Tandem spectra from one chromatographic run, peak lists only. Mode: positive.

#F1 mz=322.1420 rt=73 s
1. (77.0301, 11)
2. (103.0413, 13)
3. (128.0356, 6)
4. (129.0423, 7)
5. (130.0512, 100)
6. (131.0550, 11)
7. (140.0371, 4)
8. (143.0608, 7)
9. (158.0436, 37)
10. (159.0440, 5)

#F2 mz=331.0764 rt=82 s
1. (81.0410, 70)
2. (118.0608, 66)
3. (128.0469, 74)
4. (130.0602, 92)
5. (157.0598, 86)
6. (214.0690, 73)
7. (228.0855, 94)
8. (252.0864, 66)
9. (254.0775, 100)
10. (260.0970, 66)

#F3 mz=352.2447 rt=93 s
1. (77.0366, 100)
2. (91.0532, 36)
3. (93.0422, 34)
4. (107.0460, 33)
5. (115.0518, 59)
6. (120.0772, 33)
7. (130.0646, 45)
8. (138.9674, 35)
9. (140.0486, 42)
10. (180.0750, 44)

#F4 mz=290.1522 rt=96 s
1. (65.0376, 61)
2. (91.0531, 100)
3. (92.0591, 12)
4. (127.0515, 30)
5. (128.0604, 36)
6. (129.0669, 11)
7. (152.0629, 9)
8. (168.0772, 9)
9. (211.0961, 17)
10. (212.1046, 9)

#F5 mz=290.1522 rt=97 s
1. (65.0210, 81)
2. (91.0296, 100)
3. (92.0313, 15)
4. (95.9742, 11)
5. (115.0234, 13)
6. (127.0184, 14)
7. (128.0257, 27)
8. (129.0313, 11)
9. (194.0433, 14)
10. (198.0381, 12)

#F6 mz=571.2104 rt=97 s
1. (69.0503, 100)
2. (70.0475, 57)
3. (107.0202, 47)
4. (144.0398, 70)
5. (181.0621, 37)
6. (185.0617, 37)
7. (227.0471, 50)
8. (254.0280, 41)
9. (259.0349, 34)
10. (395.0582, 30)

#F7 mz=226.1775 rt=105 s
1. (51.0220, 62)
2. (55.0156, 29)
3. (55.0538, 100)
4. (65.0375, 65)
5. (73.0466, 36)
6. (77.0378, 77)
7. (89.0358, 40)
8. (91.0527, 40)
9. (115.0514, 81)
10. (127.0490, 28)

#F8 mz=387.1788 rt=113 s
1. (51.0185, 5)
2. (77.0297, 27)
3. (79.0461, 32)
4. (80.0468, 5)
5. (91.0427, 8)
6. (103.0422, 13)
7. (105.0589, 100)
8. (106.0625, 4)

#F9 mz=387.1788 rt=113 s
1. (51.0155, 5)
2. (65.0314, 5)
3. (77.0294, 53)
4. (79.0445, 37)
5. (80.0468, 6)
6. (91.0444, 11)
7. (103.0414, 24)
8. (105.0588, 100)
9. (106.0628, 11)

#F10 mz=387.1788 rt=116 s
1. (77.0302, 48)
2. (79.0450, 46)
3. (91.0436, 10)
4. (93.0599, 4)
5. (103.0433, 13)
6. (104.0469, 4)
7. (105.0583, 100)
8. (106.0620, 11)

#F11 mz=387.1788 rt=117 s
1. (55.0473, 5)
2. (65.0320, 4)
3. (69.0252, 4)
4. (77.0299, 55)
5. (79.0446, 51)
6. (91.0438, 11)
7. (93.0598, 6)
8. (103.0424, 24)
9. (105.0588, 100)
10. (106.0604, 19)

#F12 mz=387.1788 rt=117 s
1. (53.0332, 3)
2. (69.0264, 4)
3. (77.0300, 47)
4. (78.0331, 5)
5. (79.0450, 46)
6. (91.0441, 8)
7. (92.0453, 4)
8. (103.0429, 23)
9. (105.0581, 100)
10. (106.0603, 8)

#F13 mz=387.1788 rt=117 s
1. (51.0174, 6)
2. (77.0303, 49)
3. (79.0453, 57)
4. (91.0446, 3)
5. (93.0587, 3)
6. (103.0416, 18)
7. (105.0578, 100)
8. (106.0611, 11)

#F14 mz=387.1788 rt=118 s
1. (51.0150, 3)
2. (53.0327, 4)
3. (77.0301, 48)
4. (78.0331, 3)
5. (79.0450, 42)
6. (91.0417, 10)
7. (93.0591, 5)
8. (103.0414, 21)
9. (105.0579, 100)
10. (106.0598, 12)

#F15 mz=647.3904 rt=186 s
1. (57.0679, 38)
2. (58.0720, 33)
3. (83.0503, 100)
4. (85.0280, 39)
5. (87.0412, 46)
6. (105.0638, 10)
7. (114.0844, 38)
8. (121.0630, 17)
9. (147.0805, 25)
10. (312.0869, 12)

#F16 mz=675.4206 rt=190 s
1. (57.0686, 29)
2. (69.0334, 66)
3. (88.0723, 100)
4. (105.0691, 44)
5. (107.0845, 44)
6. (119.0824, 55)
7. (151.0305, 30)
8. (169.0687, 43)
9. (221.2196, 42)
10. (261.2886, 35)

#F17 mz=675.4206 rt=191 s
1. (51.0206, 100)
2. (58.0647, 12)
3. (61.0263, 29)
4. (71.0475, 27)
5. (93.0665, 35)
6. (105.0650, 17)
7. (200.1168, 17)
8. (207.0979, 35)
9. (269.9873, 5)
10. (520.4650, 8)

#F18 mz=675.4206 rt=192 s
1. (69.0311, 31)
2. (84.0529, 26)
3. (88.0724, 32)
4. (91.0554, 32)
5. (121.0614, 100)
6. (159.0763, 51)
7. (185.1428, 56)
8. (198.0767, 58)
9. (270.2772, 54)
10. (295.2614, 25)

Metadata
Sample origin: Antarctic bacteria
Mass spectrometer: Agilent QTOF
Study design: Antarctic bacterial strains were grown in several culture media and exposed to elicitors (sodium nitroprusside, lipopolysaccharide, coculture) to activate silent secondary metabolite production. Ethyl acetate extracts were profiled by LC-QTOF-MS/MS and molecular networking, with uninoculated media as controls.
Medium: IMA
Treatment: lipopolysaccharide (LPS)
Project: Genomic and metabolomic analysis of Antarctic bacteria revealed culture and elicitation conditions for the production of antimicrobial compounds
